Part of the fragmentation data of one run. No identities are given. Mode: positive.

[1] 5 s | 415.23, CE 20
{119.09, 100}

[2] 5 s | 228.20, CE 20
{67.06, 63}
{95.09, 100}
{109.11, 64}

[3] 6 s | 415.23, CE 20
{119.09, 100}

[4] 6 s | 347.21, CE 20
{313.28, 100}

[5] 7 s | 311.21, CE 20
{91.06, 100}
{149.03, 30}
{250.99, 24}
{311.21, 42}

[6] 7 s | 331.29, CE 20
{91.06, 100}
{149.03, 36}

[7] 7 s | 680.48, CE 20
{607.40, 18}
{608.40, 9}
{663.46, 100}
{664.46, 51}
{665.47, 9}

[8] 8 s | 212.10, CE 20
{89.06, 78}
{212.10, 100}

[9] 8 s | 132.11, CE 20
{86.10, 100}

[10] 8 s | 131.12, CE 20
{86.10, 100}

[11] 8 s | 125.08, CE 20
{125.08, 100}

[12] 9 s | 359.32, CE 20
{163.08, 100}

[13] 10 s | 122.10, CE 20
{122.10, 100}

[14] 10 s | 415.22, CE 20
{119.09, 100}

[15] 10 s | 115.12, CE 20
{70.07, 61}
{72.08, 100}

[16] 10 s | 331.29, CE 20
{91.06, 100}

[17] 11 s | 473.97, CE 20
{473.97, 100}

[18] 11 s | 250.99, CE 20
{196.97, 64}
{223.98, 100}
{241.99, 59}
{250.99, 41}

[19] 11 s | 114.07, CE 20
{70.07, 71}
{114.07, 100}

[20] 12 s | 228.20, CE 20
{81.07, 99}
{83.09, 81}
{95.09, 100}
{185.09, 67}

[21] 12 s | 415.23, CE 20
{119.09, 100}

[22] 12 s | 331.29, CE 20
{91.06, 100}
{149.03, 38}

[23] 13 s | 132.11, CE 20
{86.10, 100}
{89.07, 39}

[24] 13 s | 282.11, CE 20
{73.03, 100}
{115.04, 43}
{282.11, 62}

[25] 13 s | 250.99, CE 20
{196.97, 54}
{223.98, 100}
{241.99, 87}
{250.99, 44}

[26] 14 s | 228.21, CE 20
{89.04, 52}
{95.09, 100}
{109.10, 56}
{185.09, 53}

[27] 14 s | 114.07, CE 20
{70.07, 79}
{114.07, 100}

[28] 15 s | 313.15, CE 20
{91.06, 100}
{149.03, 28}
{311.21, 17}

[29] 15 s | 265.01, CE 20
{98.99, 16}
{196.97, 13}
{223.98, 47}
{241.99, 48}
{250.99, 100}
{251.99, 34}

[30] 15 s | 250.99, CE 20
{196.97, 65}
{223.98, 100}
{241.99, 83}
{250.99, 42}

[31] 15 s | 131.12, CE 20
{86.10, 100}
{131.12, 53}

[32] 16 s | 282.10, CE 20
{73.03, 100}
{282.11, 99}

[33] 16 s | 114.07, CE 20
{70.07, 100}
{114.07, 80}

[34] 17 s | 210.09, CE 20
{168.08, 100}

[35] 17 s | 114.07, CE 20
{70.07, 76}
{114.07, 100}

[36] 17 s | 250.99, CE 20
{196.97, 56}
{223.98, 100}
{241.99, 72}
{250.99, 40}

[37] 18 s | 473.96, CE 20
{464.97, 82}
{473.96, 100}

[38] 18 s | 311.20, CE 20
{91.06, 100}
{149.03, 22}
{311.21, 26}

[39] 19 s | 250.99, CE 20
{196.97, 58}
{223.98, 100}
{241.99, 99}
{250.99, 65}

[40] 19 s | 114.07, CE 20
{70.07, 100}
{114.07, 97}

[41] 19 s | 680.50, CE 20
{607.40, 22}
{663.46, 100}
{664.46, 33}
{665.47, 10}

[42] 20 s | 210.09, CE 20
{168.08, 100}

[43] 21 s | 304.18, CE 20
{113.06, 100}

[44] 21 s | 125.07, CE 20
{84.05, 79}
{125.07, 100}

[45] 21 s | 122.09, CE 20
{122.10, 100}

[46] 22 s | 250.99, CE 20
{196.97, 44}
{223.98, 100}
{241.99, 83}
{250.99, 28}

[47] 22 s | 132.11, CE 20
{86.10, 100}
{89.07, 31}

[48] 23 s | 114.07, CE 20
{70.07, 79}
{114.07, 100}

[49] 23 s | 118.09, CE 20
{72.08, 100}

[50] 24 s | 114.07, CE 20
{70.07, 88}
{114.07, 100}

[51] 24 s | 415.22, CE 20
{119.09, 100}

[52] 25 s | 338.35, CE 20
{90.06, 51}
{338.35, 100}

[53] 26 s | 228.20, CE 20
{69.07, 53}
{81.07, 87}
{89.04, 51}
{95.09, 100}
{109.10, 51}

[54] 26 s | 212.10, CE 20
{212.10, 100}

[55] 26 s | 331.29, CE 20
{91.06, 100}

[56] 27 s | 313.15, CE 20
{91.06, 100}
{149.03, 24}
{311.21, 27}

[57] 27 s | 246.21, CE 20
{246.21, 100}

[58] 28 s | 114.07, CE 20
{70.07, 100}
{114.07, 80}

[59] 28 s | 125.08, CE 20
{84.05, 85}
{125.08, 100}

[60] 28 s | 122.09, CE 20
{122.10, 100}

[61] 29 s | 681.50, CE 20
{607.40, 22}
{608.40, 12}
{663.47, 100}
{664.47, 60}
{665.47, 10}

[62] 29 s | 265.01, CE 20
{223.98, 51}
{241.99, 53}
{250.99, 100}
{251.99, 26}

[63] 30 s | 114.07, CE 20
{70.07, 72}
{114.07, 100}

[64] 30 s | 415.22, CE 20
{119.09, 100}

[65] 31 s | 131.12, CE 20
{86.10, 100}
{89.08, 33}
{131.12, 27}

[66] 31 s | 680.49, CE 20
{607.40, 19}
{663.46, 100}
{664.46, 47}
{665.47, 12}

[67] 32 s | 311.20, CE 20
{91.06, 100}
{149.03, 24}
{311.21, 49}

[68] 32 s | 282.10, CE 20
{73.03, 48}
{282.11, 100}

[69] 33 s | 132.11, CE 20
{86.10, 100}
{89.07, 20}

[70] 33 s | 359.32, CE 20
{163.08, 100}

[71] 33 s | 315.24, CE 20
{91.06, 100}
{149.03, 29}
{315.24, 37}

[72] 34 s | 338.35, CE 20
{338.35, 100}

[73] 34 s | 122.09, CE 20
{122.10, 100}

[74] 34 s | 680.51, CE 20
{607.40, 21}
{663.47, 100}
{664.47, 47}
{665.47, 13}

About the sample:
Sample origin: Homo sapiens
MS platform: Bruker Impact II QqTOF
Preparation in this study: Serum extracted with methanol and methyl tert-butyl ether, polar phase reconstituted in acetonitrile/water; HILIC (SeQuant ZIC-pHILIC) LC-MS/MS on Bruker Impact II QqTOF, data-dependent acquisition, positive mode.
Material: serum
Method: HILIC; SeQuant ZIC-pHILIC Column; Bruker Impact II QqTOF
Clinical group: compensated NAFLD-related cirrhosis
Sample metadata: chromatography: HILIC; SeQuant ZIC-pHILIC Column
Data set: Cirrhosis-related metabolomics study
Repository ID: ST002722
